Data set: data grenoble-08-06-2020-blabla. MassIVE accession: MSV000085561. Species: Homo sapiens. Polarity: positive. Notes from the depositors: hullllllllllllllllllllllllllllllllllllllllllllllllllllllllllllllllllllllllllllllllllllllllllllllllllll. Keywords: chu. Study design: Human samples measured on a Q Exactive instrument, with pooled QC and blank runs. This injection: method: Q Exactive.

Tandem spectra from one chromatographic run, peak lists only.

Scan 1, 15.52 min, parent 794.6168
strong (>30%): 86.0982 184.0759 794.6137
medium (5-30%): 60.0824 125.0017
weak (<5%): 57.0715 67.0559 71.0746 71.0871 81.0715 98.9860 104.1089 146.9838 780.5585

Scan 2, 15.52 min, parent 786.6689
strong (>30%): 86.0982 184.0759
medium (5-30%): 60.0824 125.0017
weak (<5%): 56.0511 71.0746 98.9859 104.1088 185.0792

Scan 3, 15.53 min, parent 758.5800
strong (>30%): 86.0982 184.0759 758.5791
medium (5-30%): 60.0824 125.0017
weak (<5%): 71.0746 98.9860 104.1087

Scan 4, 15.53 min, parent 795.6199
strong (>30%): 86.0982 184.0759 795.6182
medium (5-30%): 60.0824 71.0746 125.0017 146.9836 185.0794
weak (<5%): 57.0714 87.1015 98.9860 104.1089 780.5650 782.5759

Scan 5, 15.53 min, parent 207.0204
strong (>30%): 115.9660 133.9765
medium (5-30%): 116.9739 156.9929 165.9933 184.0042 207.0204
weak (<5%): 74.9393 84.9475 98.9633 102.9584 138.9822 139.9891 142.9772

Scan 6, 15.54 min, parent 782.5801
strong (>30%): 86.0982 184.0759 782.5787
medium (5-30%): 60.0824 125.0017
weak (<5%): 56.0510 71.0747 98.9861 104.1089 146.9838

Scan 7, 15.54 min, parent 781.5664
strong (>30%): 86.0982 184.0758 781.5638
medium (5-30%): 60.0824 67.0559 71.0746 81.0716 95.0873 125.0017 146.9838 185.0795
weak (<5%): 57.0715 71.0873 87.1014

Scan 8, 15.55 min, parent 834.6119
strong (>30%): 86.0982 184.0759 834.6094
medium (5-30%): 60.0824 71.0746 125.0017
weak (<5%): 56.0511 98.9859 104.1088 146.9837 185.0794

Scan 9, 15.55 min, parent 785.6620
strong (>30%): 86.0982 184.0760
medium (5-30%): 60.0824 125.0017 185.0795
weak (<5%): 71.0746 87.1015 98.9860 104.1088 126.0050 186.0805

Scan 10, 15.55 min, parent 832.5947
strong (>30%): 86.0982 184.0759 832.5930
medium (5-30%): 60.0824 71.0747 125.0018 146.9838
weak (<5%): 57.0715 67.0559 79.0559 81.0715 91.0561 95.0875 98.9862

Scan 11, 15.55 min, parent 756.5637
strong (>30%): 86.0982 184.0760 756.5639
medium (5-30%): 60.0824 125.0018
weak (<5%): 56.0510 57.0715 67.0559 71.0746 81.0716 95.0875 98.9859 104.1089 146.9839

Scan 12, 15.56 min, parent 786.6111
strong (>30%): 86.0982 184.0759 786.6093
medium (5-30%): 60.0824 125.0017
weak (<5%): 71.0746 98.9860 104.1088 185.0794

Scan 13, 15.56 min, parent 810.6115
strong (>30%): 86.0982 184.0760 810.6107
medium (5-30%): 60.0824 71.0746 125.0017
weak (<5%): 56.0510 98.9861 104.1088 185.0793

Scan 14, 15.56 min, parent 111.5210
strong (>30%): 88.0061 89.0038 97.0113
medium (5-30%): 98.0092 106.0166
weak (<5%): 94.8671 100.0134

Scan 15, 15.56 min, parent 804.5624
strong (>30%): 86.0982 804.5609
medium (5-30%): 57.0715 67.0560 71.0746 81.0716 91.0560 95.0873 125.0018 146.9838 184.0759
weak (<5%): 71.0871 79.0560 621.4955

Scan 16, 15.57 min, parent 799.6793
strong (>30%): 86.0982 184.0760 799.6696
medium (5-30%): 60.0824 71.0747 104.1089 125.0017
weak (<5%): 67.0559 81.0716 87.1015 95.0873 98.9861 163.0178 185.0793

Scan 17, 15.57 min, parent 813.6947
strong (>30%): 86.0982 184.0760 813.7039
medium (5-30%): 60.0824 125.0018
weak (<5%): 56.0511 71.0746 87.1016 98.9860 104.1089 185.0795

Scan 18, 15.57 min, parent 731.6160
strong (>30%): 86.0982 184.0760 731.6166
medium (5-30%): 60.0824 125.0018
weak (<5%): 71.0747 98.9861 104.1090 185.0791

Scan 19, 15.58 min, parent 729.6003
strong (>30%): 86.0983 184.0760 729.6001
medium (5-30%): 60.0824 125.0018
weak (<5%): 71.0747 98.9860 104.1090

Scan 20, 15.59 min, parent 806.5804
strong (>30%): 86.0982 184.0760 806.5797
medium (5-30%): 60.0824 125.0018
weak (<5%): 56.0510 71.0747 98.9860 104.1088

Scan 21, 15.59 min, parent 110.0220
strong (>30%): 87.0058
medium (5-30%): 78.0004 88.0061 96.0111 110.0218
weak (<5%): 68.9952 72.9390 89.0100 96.9467 97.0114 98.0153 99.0153

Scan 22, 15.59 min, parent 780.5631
strong (>30%): 86.0982 184.0759 780.5630
medium (5-30%): 60.0824 71.0746 125.0017 146.9838
weak (<5%): 57.0715 67.0559 71.0873 81.0716 95.0874 98.9860 104.1088

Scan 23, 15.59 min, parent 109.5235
strong (>30%): 87.0058
medium (5-30%): 78.0004 96.0111
weak (<5%): 72.9389 74.9991 86.0081 90.9496 98.0153 99.0156

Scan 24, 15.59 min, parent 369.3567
strong (>30%): 369.3564
medium (5-30%): 67.0559 81.0717 83.0873 93.0718 95.0874 105.0717 107.0874 109.1031 119.0875 133.1032 135.1187 147.1189 161.1347

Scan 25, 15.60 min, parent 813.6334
strong (>30%): 86.0982 184.0759
medium (5-30%): 60.0824 125.0017
weak (<5%): 71.0747 87.1014 98.9859 104.1089 185.0795

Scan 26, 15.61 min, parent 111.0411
strong (>30%): 87.0059 88.0060 97.0114
medium (5-30%): 79.0007 89.0036 96.0113 99.0150 100.0130 106.0160

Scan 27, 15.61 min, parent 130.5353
strong (>30%): 85.0086 108.0247
medium (5-30%): 51.9414 67.9365 76.0033 84.0461 88.0063 94.0140 97.0099 97.0172 126.9739 128.9534
weak (<5%): 85.9472 118.9452

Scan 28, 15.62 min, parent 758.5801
strong (>30%): 86.0982 184.0759 758.5789
medium (5-30%): 60.0824 125.0017
weak (<5%): 56.0510 71.0746 98.9861 104.1088

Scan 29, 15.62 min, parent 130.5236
strong (>30%): 85.0086 108.0247
medium (5-30%): 51.9414 67.9366 76.0033 84.0461 84.0825 88.0061 94.0140 97.0099 97.0171 120.0256 126.9738 128.9532

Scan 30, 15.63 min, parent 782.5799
strong (>30%): 86.0982 184.0759 782.5792
medium (5-30%): 60.0824 125.0017
weak (<5%): 71.0746 98.9859 104.1088

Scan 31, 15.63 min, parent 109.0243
strong (>30%): 86.0082 87.0059
medium (5-30%): 77.0028 78.0004 95.0135 96.0111 98.0153 109.0243
weak (<5%): 67.9973 70.9435 72.9387 74.9994 84.0047 88.9542

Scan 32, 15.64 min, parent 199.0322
strong (>30%): 106.9938 125.0044 128.9527 158.0051 176.0158
medium (5-30%): 55.9360 78.9988 97.0094 130.0098 135.9474 146.9634 148.0205 158.9635 176.9743

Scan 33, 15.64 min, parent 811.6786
strong (>30%): 86.0982 184.0760
medium (5-30%): 60.0824 125.0018 185.0795
weak (<5%): 56.0512 71.0747 87.1014 98.9860 104.1089

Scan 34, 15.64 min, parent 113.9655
strong (>30%): 72.9388 91.0028
medium (5-30%): 68.0511 69.0717 86.0730 90.9494 100.0078 113.9656
weak (<5%): 90.0023

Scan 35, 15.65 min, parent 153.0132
strong (>30%): 89.0037 98.0091 100.0160 112.0198
medium (5-30%): 70.9435 70.9595 88.0060 97.0113 101.0131 111.0221 111.9702 117.9613 129.9809 135.9721

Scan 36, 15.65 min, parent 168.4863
strong (>30%): 67.9365 85.9472 113.9655 122.9708 126.9739 128.9528 131.9762 140.9532 148.9790
medium (5-30%): 72.9388 118.9451 126.9577 144.9673 144.9847

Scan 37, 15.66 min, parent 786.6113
strong (>30%): 86.0982 184.0759 786.6090
medium (5-30%): 60.0824 125.0017
weak (<5%): 71.0746 98.9860 104.1089 185.0795

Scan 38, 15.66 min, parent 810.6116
strong (>30%): 86.0982 184.0759 810.6103
medium (5-30%): 60.0824 125.0017
weak (<5%): 56.0510 71.0747 98.9860 104.1088 185.0800

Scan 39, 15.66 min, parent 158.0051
strong (>30%): 97.0094 106.9938 125.0044
medium (5-30%): 55.9360 78.9987 112.1139 120.0253 128.9526 130.0098 146.9634 148.0205
weak (<5%): 72.9388 86.0982 153.9580

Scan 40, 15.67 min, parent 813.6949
strong (>30%): 86.0982 184.0759 813.7020
medium (5-30%): 60.0824 125.0017
weak (<5%): 71.0747 87.1015 98.9859 104.1089 185.0795

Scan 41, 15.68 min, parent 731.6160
strong (>30%): 86.0982 184.0758 731.6158
medium (5-30%): 60.0824 125.0017
weak (<5%): 71.0746 98.9860 104.1088 185.0795

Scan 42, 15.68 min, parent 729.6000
strong (>30%): 86.0982 184.0759 729.5998
medium (5-30%): 60.0824 125.0017
weak (<5%): 71.0747 98.9859 104.1088

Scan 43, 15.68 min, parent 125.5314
strong (>30%): 80.0512 83.9315 84.9394 84.9614 96.0702 97.0780 102.9499 108.0462 119.9526
medium (5-30%): 97.0302 98.0618 101.9420 102.9579 120.9604

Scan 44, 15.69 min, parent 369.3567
strong (>30%): 369.3562
medium (5-30%): 67.0559 81.0716 83.0872 93.0717 95.0873 105.0717 107.0874 109.1030 119.0873 121.1031 135.1187 147.1188 161.1347

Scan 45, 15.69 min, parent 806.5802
strong (>30%): 86.0982 184.0759 806.5795
medium (5-30%): 60.0824 125.0017
weak (<5%): 71.0746 98.9860 104.1088

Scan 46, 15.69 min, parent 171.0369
strong (>30%): 72.0461 89.0727 97.0094 120.0255 130.0098 130.9682 148.0205 148.9790
medium (5-30%): 72.9388 78.9987 89.9417 107.9523 125.9629 128.9527

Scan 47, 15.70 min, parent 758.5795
strong (>30%): 86.0982 184.0759 758.5790
medium (5-30%): 60.0824 125.0017
weak (<5%): 71.0746 98.9859 104.1088

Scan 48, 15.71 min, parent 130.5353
strong (>30%): 84.0826 85.0086 97.0095 108.0247 120.0256
medium (5-30%): 67.9366 71.9310 78.9987 84.0461 89.9417 94.0139 97.0171 107.9524 125.9628

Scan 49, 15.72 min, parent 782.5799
strong (>30%): 86.0982 184.0759 782.5792
medium (5-30%): 60.0824 125.0017
weak (<5%): 56.0511 71.0747 98.9859 104.1087

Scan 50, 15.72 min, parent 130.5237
strong (>30%): 84.0825 85.0086 97.0095 120.0254
medium (5-30%): 67.9364 71.9311 72.9388 78.9988 84.0461 89.9415 94.0139 107.9525 108.0246 125.9629

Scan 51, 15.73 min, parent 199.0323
strong (>30%): 106.9938 125.0044 128.9527 146.9633 158.0050 176.0158
medium (5-30%): 55.9360 78.9988 88.9702 97.0094 135.9472 153.9580 158.9635 176.9742

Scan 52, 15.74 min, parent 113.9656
strong (>30%): 72.9389
medium (5-30%): 58.0665 68.0510 72.0460 86.0732 90.9496 91.0028 100.0078 113.9657
weak (<5%): 81.9973 90.0024

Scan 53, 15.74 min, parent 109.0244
strong (>30%): 86.0082 87.0058
medium (5-30%): 77.0027 95.0135 98.0150
weak (<5%): 67.0559 67.9365 70.9436 74.9993 78.0005 84.0047 88.9542 96.0111 109.0244

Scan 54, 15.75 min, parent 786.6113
strong (>30%): 86.0982 184.0759 786.6091
medium (5-30%): 60.0824 125.0017
weak (<5%): 71.0746 98.9860 104.1089 185.0797

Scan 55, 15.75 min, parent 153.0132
strong (>30%): 70.9435 70.9596 89.0037 98.0091 111.9702 112.0198 129.9809
medium (5-30%): 88.0060 88.9702 97.0114 100.0162 101.0128 111.9862 117.9613

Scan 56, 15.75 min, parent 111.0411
strong (>30%): 87.0058 88.0060 97.0113
medium (5-30%): 78.0006 96.0111 99.0149 106.0168
weak (<5%): 72.9389 79.0005 98.0090 100.0134

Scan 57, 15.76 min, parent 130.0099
strong (>30%): 84.0825 97.0094 120.0255
medium (5-30%): 67.9365 78.9988 84.0462 85.0086 94.0140 108.0247
weak (<5%): 56.0510 60.9879 112.0774 125.9632 126.9737

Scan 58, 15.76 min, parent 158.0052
strong (>30%): 97.0095 106.9938 125.0045
medium (5-30%): 55.9360 78.9988 112.1140 128.9527 130.0098 146.9635 148.0205
weak (<5%): 72.9389 86.0983 120.0255 153.9578

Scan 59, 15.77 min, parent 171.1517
strong (>30%): 97.0095 130.9683 148.0205 148.9791
medium (5-30%): 72.0461 72.9388 78.9988 89.0728 89.9417 107.9523 120.0255 125.9629 130.0098 171.1515

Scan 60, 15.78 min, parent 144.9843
strong (>30%): 121.9681
medium (5-30%): 62.9307 71.0508 99.0460 144.9842
weak (<5%): 55.0194 81.0352 99.1016 103.9572 122.0212 127.0409

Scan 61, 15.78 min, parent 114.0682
strong (>30%): 72.9389 114.0681
medium (5-30%): 68.0512 86.0730 90.9495 91.0025 100.0078
weak (<5%): 58.0668 69.0716 72.0825 86.0620 87.0459 104.0841 108.9600

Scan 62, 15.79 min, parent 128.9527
strong (>30%): 55.9360 57.0352 97.0095 128.9528
medium (5-30%): 55.0558 58.0667 73.0779 83.0508 84.0462 86.0617 88.9701 101.0617 101.1092 120.0255

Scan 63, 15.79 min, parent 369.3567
strong (>30%): 369.3563
medium (5-30%): 67.0559 81.0716 83.0874 93.0717 95.0873 105.0717 107.0874 109.1031 119.0874 133.1031 135.1188 147.1189 161.1347

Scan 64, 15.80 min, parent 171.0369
strong (>30%): 72.0461 89.0727 97.0094 120.0255 130.0098 130.9682 148.0205 148.9790
medium (5-30%): 72.9388 78.9988 89.9417 107.9522 125.9630 129.9541

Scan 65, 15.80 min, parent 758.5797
strong (>30%): 86.0982 184.0759 758.5788
medium (5-30%): 60.0824 125.0017
weak (<5%): 71.0746 98.9860 104.1088

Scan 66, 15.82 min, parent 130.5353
strong (>30%): 97.0094 120.0255
medium (5-30%): 71.9310 72.9388 78.9988 84.0462 84.0826 85.0086 89.9417 107.9522 108.0247 125.9628
weak (<5%): 60.9881 67.9365

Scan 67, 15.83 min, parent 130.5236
strong (>30%): 97.0095 120.0255
medium (5-30%): 60.9881 71.9310 78.9988 84.0462 84.0826 85.0086 89.9417 107.9523 125.9628
weak (<5%): 67.9367 72.9389 108.0245

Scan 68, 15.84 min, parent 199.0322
strong (>30%): 106.9938 125.0044 128.9527 146.9633 158.0051 176.0159
medium (5-30%): 55.9360 74.0981 78.9988 97.0094 135.9473 153.9583 158.9636 176.9744

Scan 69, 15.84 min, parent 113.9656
strong (>30%): 72.9389
medium (5-30%): 68.0511 72.0463 86.0731 90.9495 91.0027 100.0075 113.9656
weak (<5%): 58.0666 72.0825 79.0560 86.0618

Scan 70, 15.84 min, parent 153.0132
strong (>30%): 70.9435 70.9596 83.0509 88.0060 88.9702 89.0037 98.0091 100.0160 111.9702 111.9863 112.0198 129.9809
medium (5-30%): 88.9543 97.0113

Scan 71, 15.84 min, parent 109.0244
strong (>30%): 86.0082 87.0058
medium (5-30%): 77.0028 95.0135 96.0110 98.0153
weak (<5%): 67.0559 70.9436 72.9391 74.9994 78.0004 81.0716 88.9542 109.0243

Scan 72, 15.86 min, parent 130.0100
strong (>30%): 97.0094 120.0254
medium (5-30%): 78.9987 84.0461 84.0826 85.0087 125.9629
weak (<5%): 60.9881 67.9365 71.9310 89.9416 94.0141 108.0247 125.0049

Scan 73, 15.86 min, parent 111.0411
strong (>30%): 87.0058 88.0060 97.0113
medium (5-30%): 99.0151 106.0166
weak (<5%): 55.0559 56.9662 72.9388 78.0004 79.0006 89.0035 96.0108 98.0091 100.0128

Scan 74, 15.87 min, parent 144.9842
strong (>30%): 121.9680
medium (5-30%): 62.9307 71.0509 99.0459 103.9573 127.0408 144.9841
weak (<5%): 53.0401 55.0193 57.0351 81.0349 85.0300 102.0566 122.0210

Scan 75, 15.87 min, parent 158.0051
strong (>30%): 97.0094 125.0044
medium (5-30%): 55.9360 78.9988 106.9938 112.1139 128.9527 146.9634 148.0205 153.9580
weak (<5%): 72.9389 125.9630 130.0099 135.9472

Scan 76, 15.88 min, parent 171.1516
strong (>30%): 97.0095 130.9683 148.0205 148.9791
medium (5-30%): 71.9311 72.0461 78.9988 89.0727 89.9417 107.9523 120.0255 125.9629 130.0098 171.1515

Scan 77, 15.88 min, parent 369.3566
strong (>30%): 369.3564
medium (5-30%): 67.0559 69.0716 81.0717 83.0873 95.0873 105.0716 109.1030 121.1031 133.1031 135.1187 147.1189 161.1347 175.1507

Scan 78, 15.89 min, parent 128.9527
strong (>30%): 55.9360 57.0351 97.0094 128.9525
medium (5-30%): 55.0557 58.0667 83.0508 84.0462 88.9701 101.0614 101.1090 111.0455 120.0254 123.9671

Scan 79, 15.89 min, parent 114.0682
strong (>30%): 72.9388 114.0681
medium (5-30%): 68.0511 86.0732 90.9495 91.0026
weak (<5%): 58.0666 69.0715 72.0462 72.0826 96.0823 100.0078 104.0837 108.9601

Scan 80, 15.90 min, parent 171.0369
strong (>30%): 89.0727 97.0094 120.0255 130.0098 130.9684 148.0205 148.9791
medium (5-30%): 71.9309 72.0461 78.9988 89.9416 107.9522 125.9628 128.9526

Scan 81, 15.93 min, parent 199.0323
strong (>30%): 106.9938 125.0044 128.9526 146.9633 158.0050 176.0158
medium (5-30%): 55.9360 74.0981 88.9702 97.0094 135.9472 153.9579 158.9634 176.9741

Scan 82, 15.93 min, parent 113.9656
strong (>30%): 72.9389 90.9495
medium (5-30%): 68.0511 86.0730 91.0026 100.0076 113.9656
weak (<5%): 58.0666 65.8867 69.0715 72.0460 72.0824 108.9600

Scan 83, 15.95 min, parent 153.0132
strong (>30%): 70.9435 70.9595 83.0509 88.9702 89.0037 98.0091 111.9702 111.9862 129.9808
medium (5-30%): 88.0061 88.9541 93.0717 100.0160 112.0198

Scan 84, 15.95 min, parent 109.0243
strong (>30%): 86.0082 87.0058
medium (5-30%): 67.0559 77.0027 95.0135 96.0112
weak (<5%): 70.9435 71.9419 74.9994 78.0004 81.0717 88.9541 98.0151 109.0243

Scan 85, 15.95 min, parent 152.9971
strong (>30%): 70.9435 70.9595 83.0509 88.9541 89.0037 98.0091 111.9702 129.9809
medium (5-30%): 79.0559 88.0060 88.9702 100.0159 111.9862 112.0198

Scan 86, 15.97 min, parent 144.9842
strong (>30%): 99.0459 121.9680
medium (5-30%): 62.9307 71.0508 103.9576 122.0213 127.0409 144.9839
weak (<5%): 53.0401 57.0351 81.0353 85.0303 99.1015 101.0248

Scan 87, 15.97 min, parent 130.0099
strong (>30%): 97.0094 120.0254
medium (5-30%): 78.9987 84.0461 84.0825 125.9628
weak (<5%): 60.9881 71.9310 85.0085 85.0666 89.9417 107.9522 112.0775 125.0043

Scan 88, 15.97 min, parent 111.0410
strong (>30%): 87.0058 88.0060 97.0114
medium (5-30%): 96.0112 99.0154 106.0166
weak (<5%): 57.9364 72.9389 78.0005 79.0006 83.0622 89.0038 98.0090

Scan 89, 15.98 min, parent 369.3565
strong (>30%): 369.3564
medium (5-30%): 67.0559 69.0716 81.0716 83.0873 93.0717 95.0874 105.0717 107.0873 109.1030 133.1030 135.1188 147.1189 161.1347

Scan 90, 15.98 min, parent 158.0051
strong (>30%): 97.0094 125.0044
medium (5-30%): 55.9360 78.9988 106.9938 112.1140 128.9527 135.9472 146.9633 148.0205 153.9581
weak (<5%): 72.9389 90.9495 125.9629

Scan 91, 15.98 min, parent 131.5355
strong (>30%): 86.0982 125.9628
medium (5-30%): 71.9310 72.9389 86.0618 88.0060 89.9417 97.0103 107.9523
weak (<5%): 58.0668 69.0715 90.9493 97.0167 122.0217
